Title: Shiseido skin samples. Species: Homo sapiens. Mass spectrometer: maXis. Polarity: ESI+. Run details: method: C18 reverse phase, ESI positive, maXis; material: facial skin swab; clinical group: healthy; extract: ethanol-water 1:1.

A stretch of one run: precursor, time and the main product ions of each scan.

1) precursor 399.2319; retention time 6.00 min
    399.2304 / 1.00
    255.1181 / 0.17
    227.1988 / 0.15
    299.1418 / 0.11
    296.2971 / 0.08
    233.0700 / 0.08
    351.1269 / 0.07
    368.8729 / 0.07
    355.2066 / 0.06
    307.1127 / 0.06
    277.1025 / 0.06
    189.0815 / 0.05
    355.7054 / 0.05
    395.1571 / 0.05
    263.0762 / 0.05
    189.0488 / 0.04
    233.1025 / 0.04
    397.2982 / 0.04

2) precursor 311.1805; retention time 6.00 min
    311.1807 / 1.00
    227.2024 / 0.21
    220.0973 / 0.20
    307.1027 / 0.09
    263.0821 / 0.09
    219.0496 / 0.08
    228.2062 / 0.07
    197.0747 / 0.05
    163.0285 / 0.05
    267.1485 / 0.05
    292.9016 / 0.05
    274.9131 / 0.05
    207.0492 / 0.05
    159.1142 / 0.05
    138.1400 / 0.04
    289.0807 / 0.04
    289.1696 / 0.04
    307.1411 / 0.04

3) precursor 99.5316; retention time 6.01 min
    97.0291 / 1.00
    88.0224 / 0.98
    79.0193 / 0.28
    79.0374 / 0.16
    97.0035 / 0.11
    91.0199 / 0.06

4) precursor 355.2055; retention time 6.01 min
    355.2049 / 1.00
    189.0792 / 0.16
    211.0921 / 0.09
    227.1995 / 0.08
    263.0800 / 0.08
    233.1050 / 0.08
    107.0705 / 0.08
    187.0270 / 0.06
    294.9067 / 0.06
    185.0440 / 0.05
    300.1417 / 0.04
    264.1253 / 0.04
    190.0782 / 0.04
    133.0867 / 0.04
    108.0451 / 0.04
    125.0778 / 0.04
    289.0969 / 0.04
    152.0540 / 0.04

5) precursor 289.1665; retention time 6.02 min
    289.1655 / 1.00
    227.1981 / 0.42
    219.0585 / 0.16
    263.0793 / 0.13
    145.0535 / 0.13
    167.0648 / 0.11
    198.0892 / 0.11
    189.0880 / 0.11
    246.9203 / 0.10
    254.9088 / 0.09
    195.8700 / 0.09
    216.8821 / 0.09
    236.9065 / 0.08
    226.9037 / 0.08
    242.9223 / 0.07
    191.1766 / 0.07
    228.2163 / 0.07
    232.9171 / 0.07

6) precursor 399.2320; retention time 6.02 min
    399.2309 / 1.00
    283.2611 / 0.60
    233.1062 / 0.31
    211.0924 / 0.23
    233.0726 / 0.22
    299.1396 / 0.19
    255.1143 / 0.17
    227.2001 / 0.16
    379.0467 / 0.15
    295.0355 / 0.15
    251.0809 / 0.14
    189.0771 / 0.14
    374.6768 / 0.13
    264.1181 / 0.12
    202.0900 / 0.12
    355.1987 / 0.12
    267.7449 / 0.12
    339.9055 / 0.12

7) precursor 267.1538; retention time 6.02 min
    176.0730 / 1.00
    214.9201 / 0.63
    204.8736 / 0.49
    230.9234 / 0.49
    248.9446 / 0.42
    219.0746 / 0.41
    194.9071 / 0.41
    227.2018 / 0.39
    249.1381 / 0.39
    212.0440 / 0.37
    232.9278 / 0.32
    250.9391 / 0.32
    219.0463 / 0.30
    248.9213 / 0.28
    94.9698 / 0.05

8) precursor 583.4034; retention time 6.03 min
    227.2011 / 1.00
    583.3949 / 0.36
    228.2047 / 0.25
    89.0589 / 0.17
    399.1875 / 0.16
    133.0855 / 0.15
    521.4516 / 0.13
    581.3665 / 0.13
    566.7985 / 0.12
    241.2153 / 0.11
    389.2915 / 0.11
    371.8773 / 0.10
    408.8541 / 0.09
    332.8604 / 0.09
    576.5236 / 0.09
    343.2109 / 0.09
    560.2964 / 0.09
    95.0296 / 0.09

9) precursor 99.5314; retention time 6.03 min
    88.0225 / 1.00
    97.0279 / 0.52
    79.0189 / 0.25
    91.0293 / 0.19
    89.0283 / 0.12
    87.9866 / 0.08

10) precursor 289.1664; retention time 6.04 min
    289.1687 / 1.00
    287.2027 / 0.36
    215.8971 / 0.19
    145.0152 / 0.18
    260.9067 / 0.17
    281.0977 / 0.15
    254.9224 / 0.13
    221.0435 / 0.10
    282.9444 / 0.10
    264.9089 / 0.10
    197.1890 / 0.09
    263.0841 / 0.08
    157.0157 / 0.02

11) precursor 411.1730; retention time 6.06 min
    411.1730 / 1.00
    331.2161 / 0.39
    227.2070 / 0.32
    389.6779 / 0.30
    136.0093 / 0.30
    386.2880 / 0.23
    409.2204 / 0.23
    393.2748 / 0.22
    409.1700 / 0.22
    393.8613 / 0.22
    320.8350 / 0.20
    408.8680 / 0.20
    249.1393 / 0.18
    390.8759 / 0.18
    317.1250 / 0.18
    252.0855 / 0.17
    288.1850 / 0.17
    263.1608 / 0.16

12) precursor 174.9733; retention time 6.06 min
    174.9713 / 1.00
    157.0204 / 0.16
    138.9678 / 0.15
    136.9465 / 0.14
    158.9745 / 0.14
    156.9807 / 0.12
    156.9641 / 0.11

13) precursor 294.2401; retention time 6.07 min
    294.2386 / 1.00
    277.2224 / 0.63
    149.0234 / 0.47
    263.9194 / 0.41
    271.9254 / 0.41
    216.9221 / 0.38
    269.9110 / 0.34
    211.0334 / 0.31
    256.1328 / 0.30
    271.1334 / 0.25
    117.0659 / 0.24
    252.9145 / 0.21
    277.9378 / 0.21
    235.0374 / 0.16

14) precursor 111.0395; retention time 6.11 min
    86.0201 / 1.00
    74.9736 / 0.31
    102.9909 / 0.25

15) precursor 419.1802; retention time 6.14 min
    419.1800 / 1.00
    401.1628 / 0.38
    341.2651 / 0.32
    276.9995 / 0.24
    383.1543 / 0.20
    417.2503 / 0.16
    244.9195 / 0.14
    368.9018 / 0.14
    227.1994 / 0.14
    255.1141 / 0.13
    319.0334 / 0.13
    297.0175 / 0.12
    404.9130 / 0.12
    365.1559 / 0.12
    359.1530 / 0.12
    294.3603 / 0.12
    330.3896 / 0.11
    385.1919 / 0.11

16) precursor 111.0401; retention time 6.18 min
    99.5317 / 1.00
    108.5368 / 0.44
    98.5146 / 0.36
    94.8295 / 0.34
    96.0118 / 0.25
    79.0164 / 0.24
    81.5197 / 0.17
    97.9004 / 0.15

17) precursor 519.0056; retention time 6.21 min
    507.4938 / 1.00
    508.0011 / 0.79
    517.3458 / 0.69
    240.1184 / 0.57
    480.4777 / 0.50
    498.4921 / 0.46
    221.0649 / 0.44
    510.9984 / 0.42
    511.0598 / 0.39
    451.4866 / 0.36
    309.2774 / 0.36
    329.8890 / 0.35
    393.3634 / 0.35
    452.2838 / 0.35
    510.4985 / 0.35
    419.1791 / 0.34
    308.8333 / 0.33
    340.2017 / 0.33

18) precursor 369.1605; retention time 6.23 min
    369.1610 / 1.00
    190.9530 / 0.60
    172.9472 / 0.50
    283.0755 / 0.46
    196.9400 / 0.45
    182.0697 / 0.43
    185.9114 / 0.43
    164.0649 / 0.36
    321.1203 / 0.35
    133.0878 / 0.34
    202.9487 / 0.34
    136.9282 / 0.32
    367.3133 / 0.32
    173.0891 / 0.31
    367.3772 / 0.31
    208.9616 / 0.29
    262.9962 / 0.29
    336.9037 / 0.28

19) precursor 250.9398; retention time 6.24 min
    250.9395 / 1.00
    234.9540 / 0.38
    248.9407 / 0.29
    148.0639 / 0.25
    232.9304 / 0.14
    222.9429 / 0.12
    196.9026 / 0.12
    231.0097 / 0.12

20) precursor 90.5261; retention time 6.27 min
    88.0244 / 1.00

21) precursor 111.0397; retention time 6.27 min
    87.0067 / 1.00
    80.0216 / 0.88
    88.0237 / 0.77
    98.9628 / 0.77
    97.0321 / 0.73
    91.0312 / 0.71
    79.0166 / 0.65
    100.0349 / 0.64
    92.9847 / 0.32

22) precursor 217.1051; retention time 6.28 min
    217.1042 / 1.00
    148.1501 / 0.08
    177.9600 / 0.07
    123.1154 / 0.07
    176.9724 / 0.07
    199.1090 / 0.06
    155.9178 / 0.05
    199.0638 / 0.04
    199.9951 / 0.03
    215.0852 / 0.02

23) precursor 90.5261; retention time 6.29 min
    88.0228 / 1.00
    79.0198 / 0.59
    82.5369 / 0.42
    88.5248 / 0.17

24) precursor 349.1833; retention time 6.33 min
    349.1844 / 1.00
    275.8547 / 0.31
    317.8867 / 0.28
    338.3803 / 0.27
    337.3804 / 0.26
    339.3829 / 0.25
    320.8875 / 0.24
    244.9108 / 0.24
    272.8926 / 0.23
    330.8827 / 0.22
    292.9019 / 0.20
    332.8775 / 0.16
    329.9051 / 0.14
    330.3637 / 0.14
    250.9447 / 0.13
    322.9024 / 0.11
    196.9214 / 0.07
    262.9185 / 0.07

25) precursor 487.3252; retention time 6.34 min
    487.3248 / 1.00
    175.9340 / 0.14
    485.2908 / 0.13
    443.1354 / 0.13
    432.8454 / 0.11
    232.9334 / 0.11
    253.9149 / 0.11
    89.0592 / 0.11
    216.9282 / 0.11
    389.2478 / 0.10
    133.0904 / 0.10
    226.8928 / 0.10
    360.2248 / 0.10
    189.0430 / 0.09
    479.7403 / 0.09
    341.8844 / 0.09
    389.8432 / 0.09
    434.8930 / 0.09

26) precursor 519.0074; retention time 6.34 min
    508.0139 / 1.00
    507.5059 / 0.93
    516.5069 / 0.78
    517.3638 / 0.61
    177.1096 / 0.45
    498.5005 / 0.43
    89.0625 / 0.39
    335.8576 / 0.38
    484.8174 / 0.35
    129.0933 / 0.35
    517.4138 / 0.34
    215.1263 / 0.33
    484.2779 / 0.33
    250.1644 / 0.33
    147.1033 / 0.32
    510.0207 / 0.32
    397.1674 / 0.31
    373.7943 / 0.31

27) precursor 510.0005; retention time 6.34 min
    507.5024 / 1.00
    508.0016 / 0.48
    498.4803 / 0.48
    508.4987 / 0.37
    133.0870 / 0.29
    374.2244 / 0.28
    300.9686 / 0.24
    425.2039 / 0.19
    283.1699 / 0.18
    308.9001 / 0.18
    429.2424 / 0.18
    171.0070 / 0.17
    486.1216 / 0.17
    488.9251 / 0.17
    494.2967 / 0.17
    323.1383 / 0.16
    407.2173 / 0.16
    419.1704 / 0.16

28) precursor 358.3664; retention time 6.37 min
    358.3679 / 1.00
    271.9194 / 0.31
    262.9171 / 0.22
    253.9137 / 0.15
    106.0495 / 0.15
    244.8589 / 0.15
    265.8939 / 0.13
    235.9102 / 0.12
    263.9171 / 0.12
    340.9042 / 0.12
    356.3659 / 0.11
    313.1966 / 0.11
    281.9249 / 0.10
    266.1735 / 0.10
    201.0028 / 0.09
    288.9278 / 0.09
    319.9964 / 0.09
    280.9295 / 0.08

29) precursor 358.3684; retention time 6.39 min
    358.3645 / 1.00
    155.9175 / 0.14
    235.9022 / 0.12
    336.8873 / 0.12
    356.3734 / 0.11
    328.8817 / 0.11
    245.9017 / 0.10
    315.9091 / 0.10
    218.8852 / 0.10
    329.2062 / 0.10
    299.2755 / 0.09
    169.1013 / 0.09
    272.8020 / 0.09
    253.9063 / 0.09
    271.9257 / 0.09
    310.9078 / 0.09
    272.9331 / 0.08
    145.0490 / 0.08

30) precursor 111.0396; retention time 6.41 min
    79.0178 / 1.00
    88.0246 / 0.39
    96.0102 / 0.36
    91.0278 / 0.35
    87.0039 / 0.30

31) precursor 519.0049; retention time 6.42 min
    507.4946 / 1.00
    498.4954 / 0.61
    517.3693 / 0.31
    404.4977 / 0.24
    503.2373 / 0.24
    377.1781 / 0.23
    516.2989 / 0.23
    133.0885 / 0.21
    113.1387 / 0.20
    177.1091 / 0.19
    374.2333 / 0.18
    453.2645 / 0.18
    413.9358 / 0.17
    452.3273 / 0.16
    270.1326 / 0.16
    229.1188 / 0.15
    429.8758 / 0.15
    504.7958 / 0.15

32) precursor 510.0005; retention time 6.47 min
    507.5006 / 1.00
    508.3490 / 0.77
    507.3300 / 0.57
    177.1125 / 0.41
    133.0856 / 0.33
    147.0993 / 0.30
    498.5003 / 0.27
    447.0127 / 0.27
    507.8242 / 0.27
    261.1262 / 0.25
    90.0637 / 0.25
    257.2469 / 0.25
    397.8930 / 0.25
    428.2517 / 0.25
    417.1801 / 0.24
    350.8585 / 0.22
    433.9926 / 0.22
    480.4932 / 0.22

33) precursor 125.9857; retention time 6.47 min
    108.0474 / 1.00
    84.9587 / 0.50
    102.9730 / 0.47

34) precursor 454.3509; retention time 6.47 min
    454.3489 / 1.00
    434.9523 / 0.12
    169.0433 / 0.11
    386.8654 / 0.11
    208.1395 / 0.10
    169.1982 / 0.09
    230.9223 / 0.09
    399.3711 / 0.08
    351.1412 / 0.08
    344.1673 / 0.08
    377.8759 / 0.08
    433.2996 / 0.08
    394.8596 / 0.08
    339.8957 / 0.07
    204.1325 / 0.07
    444.1732 / 0.07
    392.1774 / 0.07
    271.1436 / 0.07

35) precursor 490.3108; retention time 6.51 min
    490.3119 / 1.00
    487.3021 / 0.22
    487.8049 / 0.11
    488.2993 / 0.10
    462.3308 / 0.07
    262.1237 / 0.07
    424.8401 / 0.06
    487.8545 / 0.06
    177.1096 / 0.06
    239.1589 / 0.06
    365.1595 / 0.05
    395.2183 / 0.05
    277.1081 / 0.05
    133.0858 / 0.05
    113.1328 / 0.05
    155.1055 / 0.05
    369.8310 / 0.05
    402.1805 / 0.05

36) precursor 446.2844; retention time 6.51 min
    446.2852 / 1.00
    443.7848 / 0.10
    428.8517 / 0.07
    262.9169 / 0.06
    444.2708 / 0.06
    177.1123 / 0.05
    89.0608 / 0.05
    259.1169 / 0.04
    353.8308 / 0.04
    262.1244 / 0.03
    410.8298 / 0.03
    263.9373 / 0.03
    309.2991 / 0.03
    443.2673 / 0.03
    280.9162 / 0.03
    281.9352 / 0.03
    443.3192 / 0.03
    386.8869 / 0.03

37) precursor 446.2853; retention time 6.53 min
    446.2835 / 1.00
    271.9226 / 0.21
    443.3951 / 0.18
    444.2718 / 0.17
    428.8520 / 0.12
    354.1261 / 0.12
    350.8762 / 0.11
    253.9159 / 0.11
    278.1029 / 0.11
    99.1148 / 0.11
    414.8453 / 0.10
    311.3658 / 0.10
    427.3473 / 0.10
    443.7903 / 0.09
    235.9037 / 0.09
    189.0401 / 0.09
    281.1154 / 0.09
    255.2293 / 0.09

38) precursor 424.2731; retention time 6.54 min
    424.2729 / 1.00
    421.7621 / 0.14
    152.0636 / 0.09
    422.2721 / 0.09
    323.2419 / 0.05
    369.8899 / 0.05
    399.0265 / 0.05
    400.2597 / 0.05
    97.1044 / 0.04
    117.0945 / 0.04
    308.9095 / 0.04
    396.3637 / 0.04
    404.2424 / 0.04
    397.8420 / 0.04
    208.1487 / 0.04
    263.0777 / 0.04
    368.3191 / 0.04
    414.8576 / 0.04

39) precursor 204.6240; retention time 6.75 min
    167.0241 / 1.00
    193.1190 / 0.52
    149.0111 / 0.40
    107.0785 / 0.34
    186.1367 / 0.34
    98.9747 / 0.34
    111.1163 / 0.29
    167.0762 / 0.08

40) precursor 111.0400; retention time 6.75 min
    88.0220 / 1.00
    97.0259 / 0.38
    79.0198 / 0.32
    92.9847 / 0.04

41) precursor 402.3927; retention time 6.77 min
    402.3918 / 1.00
    340.3561 / 0.26
    268.2597 / 0.21
    341.3576 / 0.10
    269.2676 / 0.09
    356.1886 / 0.05
    340.2706 / 0.05
    384.3792 / 0.05
    400.3251 / 0.05
    208.9539 / 0.04
    361.3743 / 0.04
    374.1243 / 0.04
    185.0798 / 0.04
    129.0177 / 0.03
    395.3574 / 0.03
    332.8481 / 0.03
    356.9779 / 0.03
    400.2924 / 0.03

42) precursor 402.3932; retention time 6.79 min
    402.3938 / 1.00
    340.3602 / 0.17
    268.2652 / 0.16
    340.2717 / 0.06
    269.2697 / 0.06
    310.8980 / 0.04
    382.8677 / 0.04
    310.8188 / 0.04
    311.2837 / 0.03
    362.8742 / 0.03
    315.1861 / 0.03
    341.2679 / 0.03
    354.3691 / 0.03
    114.0949 / 0.03
    282.3095 / 0.03
    311.1201 / 0.03
    378.8916 / 0.03
    360.8813 / 0.03

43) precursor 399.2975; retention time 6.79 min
    339.2646 / 1.00
    399.2992 / 0.56
    340.2641 / 0.31
    268.2640 / 0.10
    340.3565 / 0.07
    341.3002 / 0.07
    102.0921 / 0.06
    340.1477 / 0.06
    334.8611 / 0.06
    378.8825 / 0.06
    251.0727 / 0.06
    330.8778 / 0.05
    296.2882 / 0.05
    225.0778 / 0.05
    397.2948 / 0.04
    335.7636 / 0.04

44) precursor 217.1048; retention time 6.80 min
    217.1041 / 1.00
    176.9346 / 0.14
    158.0344 / 0.10

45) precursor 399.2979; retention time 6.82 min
    399.3033 / 1.00
    339.2647 / 0.56
    312.2882 / 0.42
    340.3542 / 0.35
    268.2649 / 0.31
    248.8710 / 0.30
    311.2837 / 0.27
    195.1351 / 0.25
    326.1750 / 0.25
    305.8408 / 0.24
    363.3174 / 0.24
    283.2517 / 0.24
    299.8681 / 0.23
    274.8886 / 0.22
    310.9110 / 0.22
    267.8791 / 0.16
    326.3545 / 0.16
    308.9103 / 0.16

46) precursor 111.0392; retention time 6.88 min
    97.0278 / 1.00
    88.0220 / 0.86
    100.0152 / 0.73
    100.0336 / 0.39
    91.0306 / 0.27

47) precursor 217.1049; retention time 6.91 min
    217.1052 / 1.00
    129.0623 / 0.14
    131.0043 / 0.12
    206.1250 / 0.12
    165.1289 / 0.09
    197.9379 / 0.09
    167.0180 / 0.08
    198.0419 / 0.08
    190.8533 / 0.03

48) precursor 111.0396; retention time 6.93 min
    88.0214 / 1.00
    79.0170 / 0.75
    90.0091 / 0.44
    97.0073 / 0.38
    97.0269 / 0.38

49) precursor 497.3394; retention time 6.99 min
    497.3394 / 1.00
    479.3228 / 0.53
    422.1703 / 0.48
    488.9736 / 0.44
    233.9277 / 0.39
    294.8685 / 0.33
    398.9001 / 0.33
    320.8793 / 0.31
    345.2164 / 0.30
    274.8930 / 0.30
    393.8645 / 0.30
    320.9137 / 0.29
    451.4919 / 0.28
    455.4728 / 0.27
    463.8117 / 0.27
    316.8458 / 0.27
    232.9316 / 0.26
    109.1077 / 0.25

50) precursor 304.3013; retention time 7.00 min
    304.2990 / 1.00
    292.1742 / 0.17
    285.0630 / 0.12
    285.1775 / 0.11
    253.8713 / 0.10
    289.0919 / 0.06
    286.0982 / 0.06

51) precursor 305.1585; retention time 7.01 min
    305.1552 / 1.00
    215.0636 / 0.07
    258.9057 / 0.07
    234.9364 / 0.06
    287.9794 / 0.05
    292.8047 / 0.05
    303.1483 / 0.05
    303.1831 / 0.03
    148.0574 / 0.03

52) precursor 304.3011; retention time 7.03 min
    304.3045 / 1.00
    285.2734 / 0.14
    220.0898 / 0.11
    218.1228 / 0.08
    301.9744 / 0.08
    207.9059 / 0.07

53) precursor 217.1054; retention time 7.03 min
    217.1033 / 1.00
    215.1361 / 0.09
    174.9711 / 0.09
    213.1611 / 0.08

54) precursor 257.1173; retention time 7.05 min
    254.0693 / 1.00
    243.0429 / 0.97
    257.1156 / 0.87
    237.1104 / 0.81
    239.1527 / 0.55
    206.0637 / 0.54
    255.0736 / 0.54
    206.1285 / 0.47
    218.0468 / 0.47
    207.0852 / 0.47
    254.0277 / 0.46
    255.1194 / 0.45
    236.7397 / 0.42
    246.2316 / 0.41
    170.0402 / 0.41
    166.1176 / 0.40
    220.0677 / 0.40
    238.0372 / 0.38

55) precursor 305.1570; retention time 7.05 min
    305.1581 / 1.00
    256.1535 / 0.07
    247.2492 / 0.06
    246.0827 / 0.05
    303.1436 / 0.04
    303.1815 / 0.03
    298.1377 / 0.01

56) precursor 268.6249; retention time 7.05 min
    248.1184 / 1.00
    226.0754 / 0.77
    238.0752 / 0.70
    255.1181 / 0.65
    235.0099 / 0.62
    237.1044 / 0.49
    117.0051 / 0.47
    169.0287 / 0.47
    255.0865 / 0.46
    236.9456 / 0.45
    197.0654 / 0.44
    186.0619 / 0.43
    230.9355 / 0.43
    226.2553 / 0.43
    256.0840 / 0.40
    245.7453 / 0.37
    257.1202 / 0.35
    185.0095 / 0.35

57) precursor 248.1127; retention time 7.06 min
    220.0654 / 1.00
    238.0707 / 0.88
    166.0466 / 0.64
    237.1062 / 0.60
    235.9400 / 0.55
    97.9920 / 0.54
    220.0271 / 0.54
    240.9339 / 0.52
    243.0382 / 0.52
    228.0120 / 0.46
    222.0766 / 0.45
    235.0415 / 0.45
    203.0580 / 0.43
    192.0670 / 0.41
    149.0106 / 0.40
    212.0895 / 0.40
    215.0742 / 0.40
    229.9990 / 0.38

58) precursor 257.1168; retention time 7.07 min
    220.0674 / 1.00
    246.1097 / 0.95
    226.0695 / 0.59
    186.0333 / 0.52
    238.0866 / 0.52
    212.1567 / 0.48
    244.0909 / 0.45
    254.3058 / 0.41
    212.0419 / 0.40
    194.9078 / 0.39
    195.0547 / 0.39
    243.0474 / 0.34
    149.0141 / 0.33
    225.0349 / 0.33
    230.0332 / 0.32
    190.0573 / 0.30
    254.0713 / 0.30
    206.9967 / 0.30

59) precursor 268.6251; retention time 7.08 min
    257.1233 / 1.00
    238.0753 / 0.73
    254.0711 / 0.41
    248.1171 / 0.39
    246.1127 / 0.30
    237.1116 / 0.27
    139.9906 / 0.26
    266.9546 / 0.25
    193.0020 / 0.24
    208.1031 / 0.24
    195.0545 / 0.24
    240.0683 / 0.23
    170.9986 / 0.22
    202.0556 / 0.22
    236.0527 / 0.21
    256.0902 / 0.21
    262.0112 / 0.21
    227.0790 / 0.20

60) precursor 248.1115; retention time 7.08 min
    212.1449 / 1.00
    221.9210 / 0.36
    237.1760 / 0.34
    177.1279 / 0.28
    149.0138 / 0.26
    241.0524 / 0.25
    202.0112 / 0.23
    85.1018 / 0.22
    238.0779 / 0.21
    213.9429 / 0.21
    192.9924 / 0.20
    198.0254 / 0.18
    207.0245 / 0.17
    239.0569 / 0.16
    232.2554 / 0.09
    238.8798 / 0.08
    196.1019 / 0.05
